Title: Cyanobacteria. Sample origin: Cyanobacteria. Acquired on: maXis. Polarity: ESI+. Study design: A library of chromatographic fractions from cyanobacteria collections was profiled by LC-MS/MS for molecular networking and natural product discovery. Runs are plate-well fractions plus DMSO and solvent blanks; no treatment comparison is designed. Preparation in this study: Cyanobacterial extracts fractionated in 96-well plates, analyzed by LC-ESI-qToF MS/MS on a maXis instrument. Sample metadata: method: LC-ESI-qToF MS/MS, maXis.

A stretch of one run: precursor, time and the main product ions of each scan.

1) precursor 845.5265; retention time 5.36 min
845.5217 : 1000, 843.5003 : 60, 832.3010 : 62, 821.4946 : 98, 821.0624 : 60, 820.4772 : 65, 819.4764 : 302, 813.4214 : 59, 778.4294 : 59, 773.0272 : 62, 754.1036 : 59, 750.3972 : 62, 742.3230 : 60, 662.2045 : 63, 654.3459 : 70, 649.8227 : 59, 637.8443 : 63, 633.7543 : 89, 605.3118 : 87, 573.9692 : 63, 567.3085 : 66, 553.2234 : 62, 549.2749 : 62, 513.3191 : 66, 508.1646 : 82, 507.1153 : 59, 493.1753 : 82, 388.2691 : 57, 387.2541 : 59, 357.2174 : 62, 325.0834 : 78, 309.1257 : 93, 254.0657 : 57, 245.0576 : 65, 205.0781 : 87, 169.0951 : 82

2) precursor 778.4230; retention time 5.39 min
778.4148 : 1000, 776.4338 : 149, 775.4363 : 138, 774.3505 : 85, 769.2195 : 73, 750.3102 : 87, 714.4420 : 127, 713.4403 : 105, 713.0967 : 73, 608.8083 : 109, 582.3199 : 91, 581.3170 : 194, 577.2402 : 83, 560.3854 : 74, 478.6675 : 73, 478.5282 : 91, 468.2398 : 89, 460.1527 : 76, 451.2563 : 83, 439.9427 : 93, 417.2150 : 78, 399.2296 : 114, 397.3176 : 74, 395.2020 : 73, 360.2256 : 74, 345.0934 : 87, 323.1988 : 76, 322.2406 : 87, 309.1886 : 78, 304.2359 : 76, 296.9965 : 80, 277.1115 : 87, 183.1060 : 71, 177.1152 : 89, 175.1026 : 98, 121.1050 : 102

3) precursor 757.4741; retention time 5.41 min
757.4705 : 1000, 755.5197 : 13, 754.5278 : 12, 753.5182 : 34, 726.4135 : 11, 724.4095 : 14, 669.3267 : 10, 560.3380 : 11, 560.2153 : 10, 551.0159 : 10, 516.7198 : 10, 510.2857 : 12, 497.2719 : 11, 471.1811 : 10, 434.8476 : 11, 421.1209 : 10, 408.2092 : 10, 392.2360 : 10, 383.2083 : 10, 379.1310 : 12, 375.2030 : 10, 367.1787 : 10, 316.7088 : 12, 292.1945 : 17, 247.0656 : 11, 237.1166 : 11, 221.1461 : 11, 205.0752 : 9, 193.1174 : 10, 188.0526 : 10, 186.1469 : 11, 170.1240 : 11, 154.1232 : 14, 147.0848 : 10, 119.9360 : 10, 99.0509 : 9

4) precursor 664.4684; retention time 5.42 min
664.4614 : 1000, 647.4485 : 133, 616.2159 : 117, 557.6745 : 133, 536.9420 : 114, 521.1266 : 181, 516.1681 : 136, 499.2888 : 142, 494.0639 : 136, 489.3110 : 114, 485.0455 : 114, 448.4193 : 117, 409.1708 : 128, 393.1273 : 144, 371.1680 : 122, 357.2060 : 133, 352.1535 : 144, 350.8177 : 125, 340.1971 : 119, 318.9370 : 133, 301.1781 : 111, 293.2183 : 131, 291.1228 : 111, 277.2174 : 164, 260.2058 : 117, 251.1050 : 161, 239.0544 : 125, 234.1898 : 122, 233.1827 : 125, 227.0271 : 111, 226.9521 : 119, 198.0158 : 119, 149.0586 : 289, 122.0727 : 169, 121.0655 : 128, 111.0402 : 117

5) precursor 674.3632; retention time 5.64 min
674.3614 : 1000, 672.4659 : 83, 671.4086 : 98, 671.2381 : 111, 670.4907 : 105, 614.2262 : 80, 612.0825 : 78, 561.4924 : 87, 410.1374 : 93, 394.1404 : 80, 386.1892 : 80, 385.2511 : 87, 380.2400 : 78, 370.1739 : 78, 369.1622 : 138, 365.2111 : 94, 363.2382 : 85, 357.2058 : 109, 349.1979 : 80, 349.1532 : 74, 339.0929 : 82, 335.2244 : 87, 303.2035 : 163, 292.9218 : 85, 290.1925 : 252, 281.0144 : 78, 275.1765 : 76, 253.1337 : 89, 252.2099 : 76, 250.1156 : 80, 217.1451 : 78, 195.0678 : 85, 186.9091 : 74, 167.0694 : 73, 162.0827 : 82, 155.0587 : 93

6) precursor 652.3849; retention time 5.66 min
652.3768 : 1000, 591.3277 : 101, 566.2041 : 90, 559.3392 : 95, 538.2806 : 134, 537.2925 : 235, 537.2347 : 116, 499.0307 : 88, 494.3468 : 92, 440.2051 : 84, 399.2594 : 109, 391.2116 : 115, 386.1344 : 86, 359.2161 : 86, 338.1754 : 191, 332.1109 : 90, 318.2158 : 111, 313.2260 : 97, 313.1905 : 130, 282.2301 : 84, 281.1278 : 105, 250.1880 : 107, 215.1157 : 120, 208.0780 : 105, 198.0946 : 94, 197.1065 : 99, 184.0781 : 115, 180.0939 : 95, 167.0528 : 97, 165.1124 : 90, 165.0382 : 86, 164.1038 : 90, 163.0601 : 86, 161.0990 : 105, 135.0786 : 128, 133.0668 : 94

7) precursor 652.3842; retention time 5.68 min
652.3808 : 1000, 650.3906 : 35, 649.3409 : 38, 620.3481 : 70, 561.4316 : 38, 548.1467 : 39, 540.2983 : 71, 538.2805 : 90, 537.2755 : 246, 524.2696 : 82, 523.2653 : 92, 505.2564 : 88, 502.1705 : 33, 489.7516 : 33, 471.3000 : 36, 359.2202 : 35, 336.2442 : 34, 323.2145 : 41, 315.1873 : 38, 313.1952 : 237, 308.1607 : 37, 306.2025 : 53, 295.1882 : 47, 274.0916 : 33, 257.1011 : 35, 243.1243 : 39, 216.9224 : 33, 215.1198 : 37, 208.0816 : 33, 198.0974 : 43, 167.0528 : 67, 166.1214 : 137, 164.1050 : 63, 159.0784 : 59, 135.0794 : 78, 118.0776 : 33

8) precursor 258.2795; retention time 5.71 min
258.2791 : 1000, 256.2649 : 127, 256.1989 : 40, 243.1681 : 28, 240.2716 : 71, 239.2361 : 34, 230.9424 : 42, 229.1252 : 38, 224.1039 : 42, 211.2037 : 35, 203.0324 : 40, 201.1876 : 49, 201.0804 : 44, 189.1663 : 83, 188.0637 : 54, 179.9579 : 38, 175.1474 : 38, 175.0763 : 36, 174.9736 : 40, 170.0177 : 45, 169.0718 : 54, 166.1038 : 43, 163.1137 : 48, 161.1346 : 35, 155.1110 : 44, 143.0721 : 42, 141.0889 : 44, 131.0840 : 82, 130.1537 : 44, 121.1035 : 56, 101.0597 : 43

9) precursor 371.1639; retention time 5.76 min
371.1617 : 1000, 369.2622 : 89, 348.1728 : 97, 346.2629 : 67, 333.1678 : 92, 333.1451 : 72, 329.1260 : 67, 328.2005 : 124, 327.1998 : 94, 324.1192 : 72, 320.7635 : 61, 317.8118 : 67, 313.1174 : 81, 294.2011 : 79, 283.0270 : 60, 282.2374 : 64, 271.2065 : 63, 230.0663 : 63, 229.0712 : 69, 219.0972 : 60, 215.9213 : 73, 213.1636 : 81, 213.0590 : 60, 198.0777 : 64, 189.1281 : 67, 185.0975 : 66, 184.0985 : 86, 174.0719 : 72, 159.0773 : 75, 155.0070 : 69, 149.1269 : 78, 146.0923 : 63, 142.9128 : 64, 125.0996 : 79, 111.0404 : 82, 109.1006 : 60

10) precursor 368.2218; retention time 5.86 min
368.2192 : 1000, 366.1526 : 28, 365.2097 : 22, 359.7080 : 28, 351.7017 : 25, 349.2686 : 24, 347.0644 : 36, 345.2148 : 25, 335.0699 : 21, 329.2014 : 22, 328.1334 : 25, 327.1962 : 159, 326.9303 : 23, 318.0632 : 25, 317.2899 : 22, 317.0507 : 22, 301.2139 : 25, 299.1560 : 25, 295.0388 : 30, 284.1091 : 21, 280.1977 : 24, 239.1590 : 22, 224.1157 : 28, 214.0854 : 23, 198.1194 : 75, 186.0884 : 27, 185.0991 : 48, 175.9251 : 21, 163.1441 : 23, 159.0745 : 22, 155.0761 : 23, 145.1074 : 23, 144.0616 : 21, 141.0486 : 26, 131.0861 : 24, 117.0661 : 35

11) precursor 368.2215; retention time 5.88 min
368.2195 : 1000, 366.2702 : 30, 350.2767 : 19, 349.2128 : 18, 347.0516 : 15, 339.9144 : 17, 335.0590 : 15, 329.0713 : 18, 328.2017 : 25, 327.1959 : 26, 326.0569 : 29, 317.0532 : 22, 310.1727 : 16, 309.3285 : 15, 308.0490 : 30, 288.1387 : 17, 284.9987 : 17, 268.1665 : 22, 262.2676 : 15, 261.1279 : 16, 258.8111 : 19, 254.1322 : 16, 244.1151 : 18, 234.0831 : 14, 216.0760 : 15, 213.0616 : 17, 199.0168 : 16, 181.1547 : 16, 173.1380 : 15, 171.0129 : 18, 155.1430 : 18, 142.0786 : 18, 141.9933 : 15, 131.0861 : 18, 121.1027 : 16, 115.0436 : 18

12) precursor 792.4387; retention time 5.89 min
792.4312 : 1000, 755.9461 : 65, 750.9584 : 68, 749.9606 : 62, 749.4484 : 64, 720.8338 : 69, 717.8872 : 80, 706.0873 : 100, 685.8109 : 64, 660.9345 : 75, 611.2212 : 69, 611.1130 : 75, 608.9206 : 75, 596.0145 : 72, 582.3251 : 136, 581.3130 : 77, 557.3454 : 71, 546.4097 : 71, 536.2780 : 71, 494.6656 : 68, 463.2869 : 71, 445.2177 : 64, 392.3029 : 64, 387.1586 : 87, 385.1730 : 66, 380.1741 : 64, 367.2358 : 66, 347.0887 : 64, 317.2119 : 64, 271.1208 : 61, 224.8343 : 81, 191.1394 : 59, 187.1432 : 61, 185.1339 : 72, 181.1180 : 69, 167.0823 : 62

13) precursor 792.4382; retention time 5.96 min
792.4332 : 1000, 790.4195 : 7, 775.6411 : 7, 711.8745 : 7, 708.4158 : 6, 697.4307 : 6, 686.8384 : 6, 664.9728 : 8, 622.7845 : 6, 582.3116 : 30, 581.3079 : 30, 578.3259 : 6, 550.2856 : 17, 549.2855 : 29, 520.3275 : 8, 496.2784 : 7, 473.6816 : 7, 469.7179 : 6, 466.1747 : 8, 419.1760 : 14, 413.2309 : 6, 411.2347 : 6, 393.2498 : 6, 390.2324 : 8, 386.2247 : 9, 385.2408 : 6, 310.1588 : 6, 293.1298 : 6, 290.1728 : 6, 272.2265 : 7, 252.0710 : 8, 169.1028 : 7, 167.0850 : 6, 154.0667 : 6, 152.0648 : 7, 136.9728 : 6

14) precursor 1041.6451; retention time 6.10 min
1037.6578 : 97, 992.1621 : 71, 971.2351 : 75, 913.6265 : 96, 697.4658 : 86, 696.4565 : 96, 695.4537 : 390, 694.4544 : 1000, 638.3215 : 77, 631.2863 : 77, 612.7425 : 69, 581.4120 : 89, 567.3591 : 288, 541.2903 : 83, 536.1397 : 67, 516.3262 : 99, 505.1627 : 85, 486.3174 : 78, 485.3211 : 69, 476.2925 : 69, 468.2773 : 165, 463.2098 : 72, 427.1788 : 91, 421.3005 : 69, 374.1792 : 71, 369.1414 : 78, 358.2169 : 77, 357.2174 : 86, 307.1985 : 140, 291.1838 : 67, 285.1499 : 72, 253.1654 : 69, 226.9506 : 135, 224.1514 : 78, 210.1501 : 241, 182.1531 : 157

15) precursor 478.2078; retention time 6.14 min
478.2069 : 1000, 476.3223 : 41, 475.7983 : 42, 475.3263 : 68, 461.2039 : 81, 460.1935 : 296, 452.7841 : 42, 451.2735 : 49, 441.7691 : 48, 437.1838 : 39, 414.8615 : 49, 414.8108 : 38, 408.1334 : 42, 399.2443 : 41, 398.2309 : 53, 380.2330 : 43, 376.2809 : 43, 371.1408 : 38, 369.2224 : 45, 331.1004 : 38, 322.6983 : 42, 319.1935 : 42, 319.1104 : 41, 318.1154 : 78, 305.7864 : 43, 298.1296 : 39, 293.1540 : 40, 287.1583 : 68, 257.0479 : 43, 239.2455 : 41, 220.0764 : 65, 218.1026 : 39, 202.1232 : 110, 193.0845 : 39, 193.0154 : 38, 137.0405 : 43

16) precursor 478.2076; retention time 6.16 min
478.2058 : 1000, 475.3287 : 23, 465.5609 : 23, 461.1994 : 74, 460.1985 : 85, 448.2135 : 21, 441.7671 : 36, 435.7784 : 20, 435.1471 : 21, 425.2484 : 23, 404.2106 : 24, 398.3738 : 24, 393.1616 : 20, 384.1783 : 24, 361.1519 : 27, 344.2507 : 24, 336.0110 : 20, 318.7065 : 29, 318.1129 : 74, 315.1810 : 21, 300.9058 : 21, 295.2090 : 22, 287.1557 : 48, 284.2034 : 23, 257.9445 : 23, 256.1289 : 24, 234.0992 : 20, 221.1316 : 22, 219.1038 : 23, 202.1195 : 32, 191.1102 : 20, 188.1048 : 24, 137.0965 : 21, 134.0999 : 20, 132.9867 : 23, 123.1196 : 25

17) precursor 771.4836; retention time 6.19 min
771.4852 : 1000, 768.5483 : 39, 765.3604 : 34, 741.4323 : 38, 740.4369 : 52, 739.4307 : 84, 738.4330 : 109, 724.7082 : 44, 662.0048 : 35, 637.8696 : 36, 626.2464 : 43, 607.3800 : 34, 601.8110 : 43, 540.8026 : 41, 528.2875 : 52, 504.2556 : 34, 497.2628 : 45, 496.2560 : 47, 464.2313 : 83, 438.2119 : 34, 399.2678 : 39, 376.1841 : 35, 374.1949 : 46, 364.1761 : 33, 337.2194 : 34, 314.2891 : 34, 292.1949 : 58, 288.9199 : 33, 283.0904 : 36, 232.1680 : 34, 212.0404 : 36, 205.0795 : 36, 188.0509 : 52, 187.1488 : 33, 155.1233 : 67, 154.1195 : 104

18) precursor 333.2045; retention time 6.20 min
333.2083 : 312, 331.2474 : 72, 331.1826 : 88, 331.1436 : 79, 315.1848 : 76, 314.2840 : 102, 313.2745 : 584, 277.0751 : 98, 257.2523 : 120, 247.1297 : 120, 246.1563 : 82, 239.2344 : 332, 233.1481 : 124, 232.1430 : 1000, 210.0945 : 83, 204.1000 : 71, 191.1021 : 209, 183.1059 : 79, 177.0886 : 72, 170.0540 : 74, 165.1663 : 82, 142.0479 : 85, 139.1500 : 74, 138.0698 : 85, 137.0940 : 72, 135.0048 : 79, 132.8581 : 74, 124.1169 : 80, 123.1177 : 82, 123.0312 : 79, 117.0935 : 80, 109.0992 : 183, 105.0702 : 85, 97.0997 : 162, 95.0806 : 71, 72.0212 : 79

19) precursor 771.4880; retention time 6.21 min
771.4843 : 1000, 769.4314 : 37, 769.4105 : 46, 768.5385 : 40, 768.4255 : 29, 768.3419 : 24, 767.5339 : 27, 767.4406 : 26, 757.3864 : 22, 754.3715 : 23, 752.7707 : 21, 739.4263 : 93, 738.4319 : 39, 718.3464 : 21, 654.3969 : 23, 636.9098 : 21, 578.2064 : 24, 497.2721 : 31, 496.2580 : 41, 483.7755 : 30, 464.2295 : 30, 426.1843 : 24, 407.1525 : 22, 401.2307 : 26, 391.2120 : 33, 370.2552 : 21, 362.2151 : 27, 339.2325 : 22, 313.2650 : 22, 310.3026 : 27, 292.1811 : 24, 274.1476 : 25, 205.0774 : 21, 197.0788 : 24, 186.1493 : 32, 134.1067 : 22

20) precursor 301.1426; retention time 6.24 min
301.1402 : 1000, 299.1437 : 29, 284.1091 : 25, 283.1754 : 32, 281.2375 : 25, 281.1580 : 30, 279.2490 : 23, 279.1493 : 26, 260.1383 : 36, 257.1808 : 24, 257.1324 : 25, 253.2461 : 23, 249.1691 : 23, 243.1304 : 25, 241.2318 : 26, 232.1030 : 28, 221.1195 : 22, 219.8989 : 27, 217.1188 : 40, 215.1000 : 26, 209.1492 : 23, 203.1428 : 26, 199.1095 : 25, 188.9254 : 26, 187.9855 : 23, 185.1177 : 29, 182.1027 : 25, 177.0991 : 40, 145.1074 : 30, 144.0999 : 27, 139.1100 : 25, 137.1196 : 31, 129.0727 : 26, 117.0719 : 22, 105.0693 : 28, 104.0627 : 25

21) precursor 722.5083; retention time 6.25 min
722.4996 : 1000, 720.4011 : 348, 718.9062 : 356, 693.4417 : 356, 668.3848 : 391, 657.7048 : 443, 645.4059 : 365, 641.3294 : 365, 586.7559 : 452, 567.1708 : 365, 565.2528 : 348, 561.4219 : 348, 543.1766 : 365, 520.3545 : 348, 509.8616 : 391, 474.3227 : 348, 436.1268 : 426, 417.1035 : 365, 387.2343 : 383, 364.2214 : 391, 345.1929 : 391, 291.2270 : 730, 289.1125 : 374, 279.1592 : 356, 272.1049 : 487, 263.1451 : 391, 262.9288 : 496, 255.1676 : 383, 196.0462 : 383, 194.9665 : 374, 189.1607 : 383, 173.0445 : 391, 158.9590 : 356, 133.0784 : 400, 117.0676 : 513, 105.0701 : 374

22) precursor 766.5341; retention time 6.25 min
766.5347 : 1000, 764.3716 : 233, 760.9065 : 238, 749.5139 : 242, 745.3460 : 269, 738.4180 : 422, 721.1118 : 215, 704.5757 : 224, 671.9656 : 211, 665.8197 : 269, 664.8084 : 233, 633.9595 : 242, 559.3206 : 247, 537.3710 : 215, 537.2833 : 215, 496.2406 : 305, 494.2010 : 233, 440.1427 : 282, 390.1693 : 251, 374.2506 : 229, 367.8502 : 233, 360.8866 : 215, 339.2469 : 220, 330.1915 : 251, 327.2471 : 224, 323.1520 : 206, 272.1312 : 233, 245.1953 : 206, 227.1050 : 229, 210.1030 : 206, 193.0925 : 206, 186.1481 : 224, 160.0852 : 206, 141.9933 : 220, 98.0551 : 220, 51.0625 : 287

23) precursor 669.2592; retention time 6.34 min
669.2528 : 1000, 641.2523 : 67, 609.2360 : 95, 584.2505 : 55, 583.2444 : 226, 582.2446 : 604, 581.2466 : 53, 580.2126 : 67, 568.2249 : 234, 567.2212 : 284, 566.2451 : 46, 565.2374 : 71, 556.2556 : 43, 555.2543 : 72, 554.2476 : 107, 553.2425 : 179, 550.2198 : 50, 539.2330 : 114, 537.2404 : 47, 535.1927 : 54, 534.2212 : 95, 523.2297 : 79, 522.2354 : 57, 521.2354 : 69, 512.2300 : 45, 511.2393 : 90, 509.2234 : 53, 505.2175 : 47, 491.2053 : 44, 464.1482 : 40, 361.2343 : 59, 346.1807 : 45, 341.2291 : 41, 197.1009 : 47, 109.0650 : 49, 107.0829 : 41

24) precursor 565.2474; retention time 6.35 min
565.2430 : 1000, 563.3278 : 84, 562.8027 : 81, 561.3051 : 111, 554.3187 : 84, 551.3239 : 84, 550.2216 : 155, 549.8248 : 83, 548.6541 : 86, 548.3344 : 86, 526.9808 : 83, 522.2256 : 104, 504.8539 : 88, 489.2754 : 81, 472.2744 : 91, 463.2696 : 83, 458.0454 : 86, 441.3374 : 79, 430.9590 : 83, 419.6883 : 79, 397.7496 : 95, 393.2494 : 83, 348.2612 : 84, 335.2446 : 84, 332.1906 : 93, 319.2283 : 81, 297.9366 : 98, 277.1774 : 84, 274.1506 : 91, 263.1288 : 97, 263.0739 : 79, 259.1261 : 84, 221.1489 : 88, 220.9370 : 91, 149.0925 : 79, 117.0739 : 81

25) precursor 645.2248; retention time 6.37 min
645.2201 : 1000, 641.4110 : 45, 599.2236 : 34, 548.1461 : 42, 547.1608 : 90, 546.1556 : 110, 515.1467 : 31, 505.1431 : 40, 504.3088 : 31, 504.1556 : 111, 503.1635 : 246, 502.1630 : 465, 501.1451 : 43, 500.1811 : 51, 499.1814 : 97, 487.1367 : 44, 474.2664 : 32, 473.1185 : 31, 471.1163 : 32, 420.0923 : 34, 420.0492 : 39, 376.0603 : 45, 363.0630 : 62, 351.1942 : 42, 346.1364 : 31, 343.0785 : 42, 333.2038 : 180, 332.0711 : 33, 313.2710 : 51, 239.0943 : 42, 233.1206 : 51, 228.1590 : 34, 217.0279 : 36, 216.1492 : 30, 188.0483 : 36, 90.9178 : 31

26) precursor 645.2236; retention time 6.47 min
645.2175 : 776, 643.3682 : 1000, 616.8240 : 82, 610.2527 : 90, 549.1520 : 110, 546.1470 : 119, 505.2615 : 84, 504.1564 : 119, 503.1638 : 144, 502.2209 : 97, 502.1621 : 309, 501.1809 : 84, 498.3066 : 142, 497.3042 : 156, 491.2193 : 77, 469.3670 : 112, 457.0711 : 104, 427.5083 : 80, 387.1291 : 192, 349.2391 : 80, 344.2250 : 99, 342.0699 : 129, 339.1408 : 80, 333.2064 : 122, 301.2404 : 82, 273.1402 : 82, 263.9950 : 77, 243.1274 : 77, 239.2392 : 132, 223.0593 : 97, 193.0843 : 139, 170.1137 : 80, 168.0976 : 84, 153.0580 : 77, 126.9741 : 80, 97.0252 : 99

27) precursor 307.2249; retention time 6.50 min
307.2257 : 1000, 305.2953 : 69, 305.1599 : 358, 305.1101 : 71, 297.1505 : 73, 294.1187 : 69, 285.9436 : 66, 284.8240 : 88, 282.1165 : 113, 273.2156 : 78, 264.1598 : 84, 264.0692 : 71, 263.1677 : 112, 250.1125 : 69, 243.0124 : 68, 224.1693 : 66, 222.1535 : 64, 217.1950 : 62, 211.0704 : 81, 199.0477 : 76, 194.7748 : 81, 193.0897 : 95, 192.1809 : 73, 179.1044 : 90, 177.1653 : 71, 175.1419 : 64, 173.0569 : 71, 171.0598 : 84, 169.1062 : 96, 163.1517 : 78, 153.0899 : 79, 129.0750 : 66, 108.0180 : 83, 106.9492 : 66, 105.0680 : 74, 103.0399 : 73

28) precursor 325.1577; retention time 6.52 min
325.1590 : 1000, 323.2006 : 88, 323.1510 : 64, 305.2154 : 71, 304.2708 : 169, 301.0815 : 69, 286.2803 : 72, 280.2277 : 58, 279.0928 : 60, 277.2163 : 207, 275.1172 : 61, 275.0908 : 78, 268.2122 : 68, 267.2101 : 160, 263.1258 : 67, 261.0637 : 79, 247.1219 : 72, 245.0364 : 69, 241.1904 : 104, 225.1388 : 60, 223.2376 : 79, 211.0640 : 62, 209.1233 : 71, 205.1647 : 68, 192.9985 : 72, 187.1720 : 64, 184.1685 : 62, 175.1472 : 67, 171.0598 : 72, 165.1329 : 75, 161.1294 : 69, 142.0763 : 58, 141.0723 : 89, 135.1111 : 69, 133.1220 : 65, 109.1067 : 64

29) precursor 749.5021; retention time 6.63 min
746.3627 : 93, 729.4359 : 62, 723.3585 : 63, 687.4540 : 60, 651.1678 : 66, 605.3264 : 64, 596.4570 : 63, 579.1494 : 66, 556.2233 : 95, 548.3004 : 64, 498.7332 : 89, 479.2466 : 64, 459.1753 : 69, 430.2589 : 123, 429.2585 : 698, 403.2744 : 67, 396.9089 : 75, 370.2397 : 165, 369.2384 : 506, 367.2260 : 100, 358.2249 : 107, 352.7140 : 62, 345.2394 : 102, 344.2264 : 320, 343.2248 : 1000, 342.2117 : 86, 341.3066 : 64, 339.2910 : 62, 309.2143 : 99, 301.1678 : 64, 290.1999 : 60, 281.1180 : 83, 272.1214 : 60, 206.1580 : 59, 185.2044 : 89, 91.0583 : 76

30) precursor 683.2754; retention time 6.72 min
683.2693 : 1000, 680.3717 : 110, 614.7248 : 76, 595.2151 : 78, 584.4058 : 85, 583.2470 : 241, 582.2460 : 544, 568.2294 : 142, 567.2164 : 276, 565.2419 : 82, 555.2412 : 91, 554.2575 : 92, 553.2419 : 359, 534.2237 : 103, 533.2140 : 89, 528.1926 : 73, 523.2443 : 85, 522.2176 : 85, 518.1985 : 88, 447.2443 : 75, 359.2178 : 78, 349.2352 : 73, 341.1931 : 104, 305.1876 : 83, 305.1389 : 100, 284.2064 : 88, 263.0773 : 81, 257.7524 : 86, 235.1285 : 72, 233.1219 : 79, 187.0562 : 78, 167.0552 : 97, 163.1136 : 79, 159.0820 : 78, 137.1336 : 70, 132.9866 : 79

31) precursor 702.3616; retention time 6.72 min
702.3524 : 1000, 700.3296 : 97, 699.3240 : 125, 693.8401 : 64, 685.3265 : 67, 675.3781 : 87, 674.3608 : 72, 663.3330 : 83, 662.3388 : 173, 662.1223 : 78, 661.3342 : 188, 657.3524 : 106, 656.3542 : 333, 597.3078 : 68, 561.3418 : 75, 503.3038 : 63, 442.2329 : 67, 395.1440 : 117, 377.2346 : 75, 374.2165 : 65, 370.0866 : 67, 369.1741 : 94, 362.1871 : 109, 341.2029 : 68, 323.1449 : 74, 317.2049 : 83, 303.1517 : 191, 291.1805 : 67, 257.1596 : 71, 230.0690 : 72, 191.1229 : 68, 189.0512 : 72, 180.0793 : 65, 158.0745 : 71, 148.0592 : 76, 97.0154 : 83

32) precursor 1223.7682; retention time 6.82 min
1223.7655 : 1000, 1219.4559 : 60, 1206.7222 : 65, 1202.7953 : 45, 1195.7683 : 60, 1181.0243 : 68, 1152.6887 : 60, 1007.5117 : 60, 940.1171 : 81, 914.4575 : 60, 902.6934 : 67, 899.0674 : 57, 870.9625 : 75, 636.1365 : 65, 619.0751 : 57, 551.1937 : 65, 519.3286 : 68, 519.0027 : 71, 440.2724 : 60, 428.2287 : 65, 377.2038 : 62, 339.1481 : 60, 313.2686 : 70, 305.1979 : 65, 147.1163 : 81, 104.1074 : 68

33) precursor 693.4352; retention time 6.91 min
693.4324 : 66, 679.3791 : 41, 536.3566 : 48, 494.2896 : 45, 432.2204 : 41, 424.2142 : 40, 404.2181 : 53, 366.2336 : 44, 361.2289 : 59, 360.2220 : 216, 359.2191 : 1000, 358.2114 : 77, 357.2042 : 66, 356.1912 : 49, 355.2115 : 59, 353.2524 : 41, 341.2080 : 119, 289.1424 : 56, 279.1028 : 51, 274.1413 : 71, 273.1462 : 340, 249.1118 : 75, 247.1264 : 63, 235.0891 : 49, 234.1212 : 94, 233.1126 : 442, 232.1065 : 48, 222.1114 : 40, 210.1232 : 49, 207.0980 : 73, 205.1220 : 43, 193.1159 : 88, 193.0777 : 63, 192.1128 : 65, 181.0837 : 48, 173.0968 : 87

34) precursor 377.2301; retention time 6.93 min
377.2274 : 1000, 375.2927 : 66, 375.2463 : 105, 375.2183 : 61, 372.8791 : 53, 368.7019 : 71, 363.2952 : 61, 359.7193 : 55, 357.2398 : 65, 335.2157 : 62, 335.1725 : 63, 321.1747 : 56, 316.1668 : 65, 299.1954 : 91, 295.1675 : 59, 293.1910 : 63, 293.1433 : 65, 284.1258 : 66, 278.2190 : 62, 256.1827 : 72, 234.0984 : 79, 223.1246 : 65, 213.0674 : 53, 200.9927 : 56, 197.0256 : 55, 191.1009 : 68, 187.0126 : 78, 185.0960 : 55, 179.1071 : 61, 174.9840 : 51, 160.9955 : 51, 156.8857 : 79, 150.9990 : 51, 148.1173 : 76, 130.0764 : 56, 96.0806 : 68

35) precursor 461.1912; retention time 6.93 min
458.1958 : 38, 441.3418 : 55, 441.1736 : 48, 429.2752 : 72, 428.2054 : 116, 407.2085 : 63, 400.2066 : 50, 397.1745 : 53, 396.3103 : 56, 359.2192 : 41, 359.1348 : 55, 358.1154 : 121, 357.1796 : 60, 357.1208 : 337, 356.1160 : 1000, 339.1325 : 95, 333.1528 : 84, 331.0745 : 49, 329.6565 : 56, 322.2689 : 56, 318.2123 : 81, 315.1679 : 57, 315.1382 : 49, 312.2442 : 83, 261.1859 : 62, 255.2089 : 52, 252.0773 : 55, 225.0910 : 49, 210.1953 : 55, 193.0814 : 59, 192.1009 : 70, 180.0753 : 55, 177.1124 : 73, 140.9895 : 50, 105.0709 : 87

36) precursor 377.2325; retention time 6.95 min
377.2306 : 1000, 375.2890 : 59, 375.2496 : 109, 374.2084 : 47, 357.2588 : 43, 346.2699 : 43, 345.1931 : 51, 340.2045 : 55, 322.1690 : 55, 321.1803 : 56, 299.1974 : 59, 299.1129 : 43, 287.0656 : 45, 278.2058 : 45, 250.0843 : 49, 249.1464 : 62, 249.0813 : 51, 246.1687 : 59, 242.1539 : 55, 241.1051 : 60, 240.1419 : 60, 233.1160 : 47, 231.1692 : 43, 228.0629 : 67, 211.0995 : 54, 207.0935 : 61, 195.1195 : 61, 182.1054 : 48, 174.9998 : 43, 156.1413 : 76, 154.0642 : 42, 150.0663 : 61, 145.9406 : 53, 141.0534 : 65, 133.0623 : 55, 91.0526 : 43

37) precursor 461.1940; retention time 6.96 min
461.1876 : 114, 459.3380 : 42, 458.3228 : 50, 432.2909 : 41, 429.2189 : 120, 428.2157 : 102, 426.3404 : 42, 413.1922 : 66, 413.1055 : 61, 412.2605 : 48, 397.1786 : 46, 359.2007 : 51, 359.1228 : 48, 358.1156 : 172, 357.1172 : 263, 356.2232 : 44, 356.1837 : 59, 356.1178 : 1000, 347.1927 : 41, 339.1329 : 482, 338.1153 : 55, 326.1536 : 49, 319.1682 : 51, 312.2338 : 49, 300.8433 : 42, 281.2115 : 51, 269.1812 : 47, 263.1259 : 47, 263.0452 : 44, 256.2242 : 41, 251.2155 : 44, 251.1839 : 42, 211.1458 : 44, 193.0870 : 41, 173.1329 : 51, 161.1295 : 50

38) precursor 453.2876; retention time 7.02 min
453.2865 : 191, 451.5526 : 95, 435.2693 : 74, 400.3028 : 87, 357.2028 : 74, 344.2105 : 90, 330.2933 : 85, 327.7770 : 80, 319.2256 : 129, 301.2166 : 80, 283.1219 : 77, 278.2260 : 74, 239.2332 : 74, 233.1071 : 74, 227.0979 : 127, 223.1933 : 129, 222.1936 : 454, 221.1902 : 1000, 221.1151 : 90, 219.1797 : 72, 209.1898 : 74, 207.1782 : 78, 193.1260 : 85, 190.0901 : 75, 185.1342 : 72, 184.1066 : 72, 179.1633 : 90, 179.1378 : 72, 139.0820 : 83, 137.0965 : 72, 135.1113 : 83, 133.1015 : 72, 123.0998 : 95, 123.0804 : 204, 118.0690 : 74, 109.0641 : 83

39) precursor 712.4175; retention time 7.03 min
712.4130 : 1000, 709.4242 : 52, 641.8321 : 48, 602.2559 : 53, 581.3198 : 73, 565.4761 : 57, 513.1753 : 54, 462.2473 : 54, 447.1986 : 51, 441.3049 : 50, 432.1988 : 69, 411.0294 : 48, 370.1667 : 81, 369.1614 : 118, 364.1346 : 65, 354.1999 : 47, 339.2694 : 54, 329.2488 : 51, 323.1919 : 50, 310.0891 : 47, 307.8676 : 57, 304.2118 : 83, 303.2041 : 159, 301.1855 : 62, 295.2363 : 54, 290.1990 : 80, 285.2579 : 59, 276.1385 : 50, 237.1875 : 53, 219.1031 : 50, 218.1588 : 71, 204.1400 : 65, 203.1063 : 47, 196.1302 : 57, 176.1070 : 48, 148.0860 : 63

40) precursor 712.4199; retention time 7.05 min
712.4138 : 1000, 710.5872 : 27, 708.6757 : 26, 702.4745 : 47, 696.4635 : 25, 683.4431 : 42, 614.3447 : 28, 610.8177 : 27, 610.3898 : 25, 584.7856 : 26, 545.2890 : 29, 537.2878 : 28, 462.1181 : 29, 408.3538 : 29, 402.1718 : 24, 392.1058 : 27, 388.2012 : 38, 387.2599 : 43, 379.2510 : 56, 370.1635 : 42, 369.1599 : 86, 350.2921 : 25, 345.2393 : 25, 341.1951 : 46, 309.1674 : 25, 303.2045 : 70, 290.1934 : 64, 289.1834 : 49, 241.0586 : 26, 232.1591 : 25, 195.0699 : 32, 188.0810 : 25, 176.1055 : 63, 165.1104 : 25, 162.0859 : 28, 139.0349 : 24
